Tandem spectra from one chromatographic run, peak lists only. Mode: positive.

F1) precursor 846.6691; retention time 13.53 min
moz=60.0816, rel_int=33
moz=86.0971, rel_int=162
moz=125.0002, rel_int=80
moz=184.0737, rel_int=999
moz=185.0772, rel_int=38
moz=788.6179, rel_int=138
moz=789.6212, rel_int=49

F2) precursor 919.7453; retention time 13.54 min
moz=86.0972, rel_int=144
moz=125.0002, rel_int=91
moz=184.0737, rel_int=999
moz=185.0776, rel_int=39
moz=788.6176, rel_int=203
moz=789.6207, rel_int=73

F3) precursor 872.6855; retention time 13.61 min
moz=86.0972, rel_int=164
moz=125.0002, rel_int=89
moz=184.0737, rel_int=999
moz=185.0772, rel_int=49
moz=814.6327, rel_int=142
moz=815.6344, rel_int=43

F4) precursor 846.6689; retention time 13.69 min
moz=59.0613, rel_int=20
moz=60.0816, rel_int=32
moz=86.0972, rel_int=178
moz=125.0002, rel_int=95
moz=184.0737, rel_int=999
moz=185.0773, rel_int=41
moz=788.6170, rel_int=130
moz=789.6226, rel_int=46

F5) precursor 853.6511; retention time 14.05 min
moz=60.0816, rel_int=31
moz=86.0971, rel_int=181
moz=125.0002, rel_int=108
moz=184.0736, rel_int=999
moz=185.0774, rel_int=55

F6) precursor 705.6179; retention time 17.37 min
moz=81.0704, rel_int=45
moz=91.9310, rel_int=44
moz=95.0863, rel_int=49
moz=159.1166, rel_int=75
moz=184.0734, rel_int=332
moz=185.0763, rel_int=46
moz=307.2604, rel_int=57
moz=399.3623, rel_int=999
moz=400.3665, rel_int=177
moz=705.6166, rel_int=847

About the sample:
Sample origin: Homo sapiens
Instrument: Q-Exactive
Preparation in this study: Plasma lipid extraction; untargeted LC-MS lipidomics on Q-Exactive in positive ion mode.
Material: plasma
Method: positive mode LC-MS, Q-Exactive
Clinical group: early-stage lung cancer
Data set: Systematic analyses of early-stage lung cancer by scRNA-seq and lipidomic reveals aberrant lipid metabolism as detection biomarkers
